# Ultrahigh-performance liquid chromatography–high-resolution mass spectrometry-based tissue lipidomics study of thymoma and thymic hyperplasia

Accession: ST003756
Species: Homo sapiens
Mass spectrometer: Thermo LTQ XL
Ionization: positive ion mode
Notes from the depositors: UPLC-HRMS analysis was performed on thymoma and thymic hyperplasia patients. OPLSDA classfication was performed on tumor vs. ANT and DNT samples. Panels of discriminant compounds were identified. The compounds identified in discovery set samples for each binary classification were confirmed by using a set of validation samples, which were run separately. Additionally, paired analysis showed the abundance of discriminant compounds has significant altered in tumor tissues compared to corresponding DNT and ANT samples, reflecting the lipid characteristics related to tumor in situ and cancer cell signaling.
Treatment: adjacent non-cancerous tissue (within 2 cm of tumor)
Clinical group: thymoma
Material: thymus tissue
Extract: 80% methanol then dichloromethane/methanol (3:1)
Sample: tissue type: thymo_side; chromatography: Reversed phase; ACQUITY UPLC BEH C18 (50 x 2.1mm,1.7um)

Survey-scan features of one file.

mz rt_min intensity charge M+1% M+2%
615.493 11.26 1.6e4 1 30 -
736.606 11.26 1.4e4 - - -
530.345 11.28 1.6e4 - - -
478.290 11.28 7.7e3 1 25 -
167.154 11.28 5.1e3 - - -
184.180 11.31 2.0e4 - - -
168.123 11.31 8.4e3 - - -
610.557 11.31 5.2e3 - - -
104.106 11.33 1.9e4 - - -
378.999 11.33 5.1e3 - - -
117.138 11.35 2.2e4 - - -
762.620 11.35 1.3e4 1 61 -
704.556 11.37 1.7e4 - - -
657.483 11.37 8.0e3 1 37 -
737.609 11.37 5.6e3 - - -
641.509 11.39 1.3e4 - - -
816.668 11.42 2.3e4 - - -
705.559 11.42 6.7e3 - - -
734.589 11.42 5.7e3 1 54 -
755.577 11.44 2.0e4 - - -
920.752 11.44 1.3e4 1 48 15
688.606 11.44 9.4e3 - - -
824.649 11.44 6.8e3 1 50 -
642.512 11.44 5.2e3 - - -
817.671 11.48 1.2e4 1 31 -
754.574 11.53 4.5e4 - - -
976.804 11.53 6.5e3 - - -
946.768 11.55 3.8e4 - - -
780.587 11.55 1.8e4 1 39 10
762.580 11.57 2.9e4 - - -
728.557 11.58 2.2e4 1 39 -
848.693 11.58 9.3e3 1 47 -
762.504 11.58 7.1e3 1 37 -
878.566 11.58 6.0e3 - - -
638.559 11.60 9.4e3 - - -
762.678 11.60 6.7e3 - - -
820.662 11.60 6.5e3 - - -
762.490 11.60 6.5e3 - - -
762.694 11.60 6.2e3 1 55 -
762.752 11.60 5.1e3 - - -
974.798 11.62 3.1e4 - - -
784.580 11.62 1.2e4 1 49 -
190.652 11.62 6.7e3 - - -
198.731 11.62 6.4e3 - - -
766.610 11.62 5.6e3 - - -
611.607 11.63 2.4e4 1 35 -
760.594 11.63 5.1e3 - - -
146.165 11.65 6.7e3 - - -
762.642 11.67 2.3e4 1 38 14
788.580 11.67 1.7e4 - - -
762.554 11.67 1.4e4 1 46 -
762.524 11.67 1.0e4 1 40 -
759.676 11.67 7.9e3 1 48 -
762.513 11.67 5.3e3 - - -
759.594 11.67 5.0e3 - - -
947.770 11.69 2.1e4 - - -
762.541 11.69 1.2e4 1 41 -
763.657 11.69 5.9e3 - - -
976.818 11.69 5.7e3 - - -
548.537 11.69 5.4e3 - - -
829.597 11.70 8.4e3 - - -
865.647 11.70 6.9e3 - - -
874.709 11.70 6.5e3 1 63 -
975.801 11.72 1.8e4 - - -
781.616 11.72 5.8e3 - - -
762.634 11.74 2.6e4 - - -
759.667 11.74 1.2e4 1 50 -
196.848 11.74 1.0e4 - - -
198.736 11.74 7.3e3 - - -
796.615 11.74 6.7e3 - - -
760.583 11.74 6.6e3 - - -
789.645 11.75 2.1e4 - - -
762.526 11.75 6.8e3 - - -
864.643 11.77 1.2e4 - - -
196.850 11.79 1.2e4 - - -
788.525 11.79 1.0e4 1 73 -
818.562 11.79 5.7e3 1 56 -
788.509 11.80 1.1e4 1 47 -
759.613 11.80 9.2e3 - - -
796.557 11.80 5.6e3 - - -
904.581 11.82 1.3e4 1 63 -
273.493 11.82 8.1e3 - - -
840.633 11.82 6.7e3 1 65 -
198.733 11.82 6.4e3 - - -
794.925 11.82 5.4e3 - - -
876.587 11.82 5.1e3 1 65 -
197.156 11.83 1.2e4 - - -
789.677 11.83 9.8e3 1 33 -
655.531 11.83 6.3e3 - - -
197.407 11.83 5.6e3 - - -
758.568 11.83 5.0e3 - - -
789.685 11.85 1.1e4 1 31 -
812.630 11.85 6.6e3 - - -
788.391 11.85 5.8e3 3 147 -
429.090 11.85 5.3e3 - - -
788.545 11.87 1.6e4 1 62 -
918.683 11.87 5.3e3 - - -
788.641 11.88 6.6e4 1 47 -
811.699 11.88 1.6e4 1 28 -
790.599 11.88 1.0e4 - - -
788.518 11.88 9.3e3 1 59 -
812.702 11.88 8.2e3 - - -
838.628 11.90 4.8e4 1 50 -
788.673 11.90 1.8e4 - - -
792.624 11.90 1.4e4 - - -
762.632 11.90 1.2e4 - - -
788.706 11.90 1.1e4 1 62 -
770.568 11.90 9.8e3 - - -
881.627 11.90 8.6e3 1 63 -
810.595 11.92 2.4e4 1 38 -
196.851 11.92 1.3e4 - - -
788.496 11.92 7.2e3 - - -
833.646 11.92 5.4e3 - - -
789.584 11.93 2.3e4 - - -
788.559 11.93 1.8e4 1 46 -
811.631 11.93 1.2e4 1 55 -
785.687 11.93 6.8e3 1 45 -
785.620 11.93 5.6e3 1 69 -
811.707 11.95 8.4e3 1 54 -
638.625 11.95 5.0e3 - - -
970.714 11.97 1.7e4 - - -
788.531 11.97 9.3e3 - - -
788.473 11.97 6.1e3 - - -
592.564 11.98 3.3e4 1 41 -
734.604 12.00 1.4e4 1 48 -
637.622 12.00 1.4e4 - - -
798.632 12.00 1.2e4 1 48 -
855.613 12.05 8.2e3 1 30 -
788.588 12.07 2.2e4 - - -
971.718 12.07 1.0e4 1 29 -
788.672 12.08 7.7e3 - - -
578.585 12.10 2.0e4 1 37 -
730.572 12.10 9.6e3 1 45 -
662.569 12.10 8.3e3 1 41 -
736.606 12.10 8.0e3 1 38 -
691.604 12.10 5.2e3 - - -
359.370 12.12 5.0e3 - - -
690.600 12.15 7.6e3 - - -
644.595 12.17 7.3e3 1 50 -
959.805 12.17 5.3e3 - - -
764.637 12.22 1.8e4 - - -
840.644 12.22 8.5e3 - - -
958.803 12.22 7.0e3 - - -
594.579 12.24 6.5e3 1 45 -
824.648 12.28 5.5e3 1 59 -
765.640 12.30 1.0e4 1 22 -
841.647 12.30 5.5e3 - - -
184.180 12.32 2.3e4 - - -
186.043 12.32 9.1e3 - - -
210.196 12.32 5.5e3 - - -
116.106 12.39 2.1e4 - - -
931.776 12.41 8.3e3 - - -
221.060 12.41 5.9e3 - - -
157.133 12.43 1.4e4 - - -
847.681 12.43 7.9e3 - - -
265.007 12.43 7.2e3 - - -
752.637 12.43 6.0e3 1 48 -
150.112 12.43 5.4e3 - - -
780.632 12.43 5.2e3 - - -
143.154 12.44 1.5e4 - - -
125.107 12.46 2.0e4 - - -
790.652 12.48 1.8e4 1 52 11
834.678 12.48 5.7e3 1 51 -
378.999 12.48 5.2e3 - - -
720.551 12.50 1.2e4 - - -
956.788 12.50 1.1e4 - - -
167.012 12.50 7.4e3 - - -
846.678 12.52 1.5e4 - - -
872.694 12.52 1.4e4 - - -
806.683 12.52 5.0e3 - - -
318.299 12.54 5.0e3 - - -
721.554 12.56 5.3e3 - - -
957.791 12.57 6.4e3 - - -
873.696 12.61 8.0e3 - - -
772.583 12.63 3.3e4 - - -
822.597 12.63 8.0e3 1 73 -
610.622 12.63 5.0e3 - - -
302.305 12.65 1.2e4 - - -
791.624 12.66 1.9e4 - - -
806.647 12.66 5.4e3 1 50 -
776.613 12.68 1.3e4 1 57 20
762.618 12.70 9.5e3 - - -
196.857 12.70 7.0e3 - - -
773.586 12.72 1.3e4 - - -
950.509 12.72 8.4e3 1 43 -
768.548 12.74 1.9e4 1 32 -
756.631 12.74 1.0e4 1 35 -
792.629 12.74 8.7e3 - - -
862.535 12.74 8.7e3 - - -
167.154 12.74 5.9e3 - - -
605.515 12.74 5.9e3 - - -
643.632 12.75 1.9e4 - - -
746.542 12.75 1.1e4 - - -
196.861 12.75 7.0e3 - - -
929.760 12.75 5.4e3 - - -
598.575 12.79 3.5e4 1 32 7
637.633 12.79 6.8e3 1 43 -
746.525 12.79 5.8e3 - - -
605.527 12.81 5.5e3 - - -
644.636 12.83 7.8e3 - - -
